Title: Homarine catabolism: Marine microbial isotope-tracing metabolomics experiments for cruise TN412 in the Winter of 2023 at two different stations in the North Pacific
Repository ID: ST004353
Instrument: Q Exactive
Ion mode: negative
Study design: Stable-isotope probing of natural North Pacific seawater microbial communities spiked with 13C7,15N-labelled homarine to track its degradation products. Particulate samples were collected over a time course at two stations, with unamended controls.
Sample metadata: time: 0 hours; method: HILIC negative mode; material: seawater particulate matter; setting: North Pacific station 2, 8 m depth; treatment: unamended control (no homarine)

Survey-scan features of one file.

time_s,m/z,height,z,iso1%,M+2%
1048,209.009,2.9e5,-,-,-
1048,271.901,4.0e4,-,-,-
1049,250.922,5.7e4,-,-,-
1049,112.998,4.5e4,-,-,-
1050,135.055,8.4e4,-,-,-
1050,263.912,6.0e4,-,-,-
1050,61.027,5.1e4,-,-,-
1050,122.071,5.0e4,-,-,-
1051,122.035,4.0e5,-,-,-
1051,146.071,1.2e5,-,-,-
1051,110.043,7.9e4,-,-,-
1051,101.034,4.6e4,-,-,-
1051,121.059,4.6e4,-,-,-
1051,169.097,3.9e4,-,-,-
1052,93.045,4.8e4,-,-,-
1052,157.011,4.2e4,-,-,-
1053,179.941,4.0e4,-,-,-
1054,192.972,1.3e5,-,-,-
1055,96.044,4.8e4,-,-,-
1055,146.054,4.4e4,-,-,-
1055,230.105,4.4e4,-,-,-
1056,76.003,6.9e4,-,-,-
1056,272.924,4.3e4,-,-,-
1057,87.019,4.4e4,-,-,-
1058,134.894,1.1e5,-,-,-
1059,130.040,3.4e5,-,-,-
1059,206.952,2.4e5,-,-,-
1059,194.905,2.3e5,-,-,-
1059,61.115,1.7e5,-,-,-
1059,101.023,1.1e5,-,-,-
1059,100.003,4.7e4,-,-,-
1060,117.928,4.1e5,1,9,-
1060,114.933,2.0e5,-,-,-
1060,214.080,1.5e5,-,-,-
1060,118.926,1.1e5,-,-,-
1060,195.905,4.4e4,-,-,-
1060,264.412,4.3e4,-,-,-
1060,237.124,4.2e4,-,-,-
1061,99.925,1.3e5,-,-,-
1061,158.035,4.3e4,-,-,-
1061,136.891,4.0e4,-,-,-
1062,190.974,2.7e5,-,-,-
1065,169.051,4.6e4,-,-,-
1066,211.912,4.9e4,-,-,-
1066,132.019,4.0e4,-,-,-
1067,212.018,4.1e4,-,-,-
1068,137.940,1.6e5,-,-,-
1068,61.002,7.2e4,-,-,-
1069,119.035,5.1e4,-,-,-
1069,200.057,4.7e4,-,-,-
1069,271.901,4.7e4,-,-,-
1070,76.987,1.3e5,-,-,-
1070,61.027,6.7e4,-,-,-
1070,326.875,4.7e4,-,-,-
1071,61.017,3.4e5,-,-,-
1071,264.911,4.7e4,-,-,-
1073,61.017,2.2e5,-,-,-
1075,135.944,4.2e5,-,-,-
1076,76.987,1.6e5,-,-,-
1076,73.016,5.9e4,-,-,-
1076,159.030,4.9e4,-,-,-
1076,117.019,4.4e4,-,-,-
1076,187.930,4.3e4,-,-,-
1076,157.011,4.2e4,-,-,-
1077,87.019,3.9e4,-,-,-
1077,115.014,3.8e4,-,-,-
1078,204.089,5.0e4,-,-,-
1078,137.054,4.7e4,-,-,-
1078,199.062,4.1e4,-,-,-
1078,151.039,4.1e4,-,-,-
1079,61.003,8.7e4,-,-,-
1079,250.922,5.0e4,-,-,-
1081,141.001,8.9e4,-,-,-
1081,212.235,4.2e4,-,-,-
1082,211.912,6.0e4,-,-,-
1083,188.954,4.1e4,-,-,-
1086,112.039,7.1e4,-,-,-
1086,196.062,5.1e4,-,-,-
1086,135.019,4.9e4,-,-,-
1087,97.040,2.8e5,-,-,-
1087,76.987,2.4e5,-,-,-
1087,98.035,1.4e5,-,-,-
1087,137.035,1.4e5,-,-,-
1087,120.019,1.0e5,-,-,-
1087,117.019,7.7e4,-,-,-
1087,73.016,7.0e4,-,-,-
1087,107.037,6.5e4,-,-,-
1087,169.051,6.2e4,-,-,-
1087,126.030,6.1e4,-,-,-
1087,230.105,5.1e4,-,-,-
1087,162.030,4.6e4,-,-,-
1087,176.046,4.6e4,-,-,-
1087,143.035,4.5e4,-,-,-
1087,185.046,4.1e4,-,-,-
1088,78.918,5.4e4,-,-,-
1088,193.973,3.8e4,-,-,-
1089,155.035,4.3e4,-,-,-
1089,264.911,4.0e4,-,-,-
1091,109.941,6.7e4,-,-,-
1093,111.019,1.5e5,-,-,-
1093,84.044,5.3e4,-,-,-
1093,72.992,5.0e4,-,-,-
1093,129.030,4.6e4,-,-,-
1093,179.941,4.0e4,-,-,-
1094,104.024,1.0e5,-,-,-
1094,272.924,5.0e4,-,-,-
1094,107.037,4.9e4,-,-,-
1094,119.035,3.9e4,-,-,-
1097,102.055,4.3e4,-,-,-
1097,165.041,4.2e4,-,-,-
1098,100.003,4.8e4,-,-,-
1099,61.001,3.3e5,-,-,-
1099,243.100,3.9e4,-,-,-
1102,212.236,4.5e4,-,-,-
1102,87.019,4.4e4,-,-,-
1102,158.035,4.2e4,-,-,-
1102,264.943,3.8e4,-,-,-
1103,129.030,4.3e4,-,-,-
1104,211.912,5.0e4,-,-,-
1104,71.013,4.5e4,-,-,-
1104,84.044,4.1e4,-,-,-
1105,61.017,3.0e5,-,-,-
1105,61.002,1.6e5,-,-,-
1105,95.979,5.0e4,-,-,-
1106,141.030,4.8e4,-,-,-
1107,264.413,3.9e4,-,-,-
1109,61.027,6.7e4,-,-,-
1111,61.004,3.9e4,-,-,-
1113,243.100,4.9e4,-,-,-
1113,76.990,4.1e5,-,-,-
1113,61.017,2.2e5,-,-,-
1113,211.912,5.3e4,-,-,-
1114,115.075,1.8e5,-,-,-
1114,61.027,6.0e4,-,-,-
1114,143.035,5.9e4,-,-,-
1114,122.071,5.0e4,-,-,-
1114,93.045,4.6e4,-,-,-
1114,116.034,4.2e4,-,-,-
1115,214.081,1.1e5,-,-,-
1115,158.035,4.8e4,-,-,-
1115,123.030,3.9e4,-,-,-
1116,180.077,4.2e4,-,-,-
1121,117.019,5.8e4,-,-,-
1121,135.019,4.4e4,-,-,-
1121,85.040,3.9e4,-,-,-
1121,255.100,3.8e4,-,-,-
1122,61.115,1.4e5,-,-,-
1122,149.035,4.4e4,-,-,-
1125,214.934,4.5e4,-,-,-
1125,228.933,3.8e4,-,-,-
1126,190.918,5.0e4,-,-,-
1126,212.132,4.5e4,-,-,-
1127,61.017,3.7e5,-,-,-
1127,151.039,5.0e4,-,-,-
1127,98.966,4.0e4,-,-,-
1127,211.073,3.9e4,-,-,-
1128,199.062,4.1e4,-,-,-
1129,117.045,5.4e4,-,-,-
1129,230.105,4.7e4,-,-,-
1129,243.100,3.9e4,-,-,-
1131,117.019,6.6e4,-,-,-
1131,200.057,4.9e4,-,-,-
1131,162.030,4.2e4,-,-,-
1131,198.956,4.2e4,-,-,-
1132,114.933,6.6e4,-,-,-
1135,271.901,4.4e4,-,-,-
1136,61.017,2.1e5,-,-,-
1136,264.943,3.8e4,-,-,-
1137,61.027,8.1e4,-,-,-
1137,311.897,3.9e4,-,-,-
1138,61.036,6.1e4,-,-,-
1138,192.077,4.2e4,-,-,-
1138,187.930,3.9e4,-,-,-
1139,91.031,4.3e4,-,-,-
1140,135.019,5.1e4,-,-,-
1140,85.003,3.8e4,-,-,-
1141,98.024,1.9e5,-,-,-
1141,149.054,5.2e4,-,-,-
1141,117.019,5.1e4,-,-,-
1141,157.011,4.0e4,-,-,-
1142,179.941,4.1e4,-,-,-
1143,220.084,4.5e4,-,-,-
1143,196.922,4.3e4,-,-,-
1143,115.014,4.2e4,-,-,-
1144,61.001,2.5e5,-,-,-
1144,148.112,4.3e4,-,-,-
1145,78.958,1.8e5,-,-,-
1145,155.035,4.3e4,-,-,-
1145,188.094,4.2e4,-,-,-
1145,300.854,4.0e4,-,-,-
1146,138.931,1.9e5,-,-,-
1146,260.861,6.9e4,-,-,-
1146,204.911,6.1e4,-,-,-
1146,73.016,5.2e4,-,-,-
1147,87.019,4.5e4,-,-,-
1147,167.927,4.2e4,-,-,-
1148,137.035,1.3e5,-,-,-
1148,203.057,5.0e4,-,-,-
1148,318.852,4.3e4,-,-,-
1148,278.872,4.0e4,-,-,-
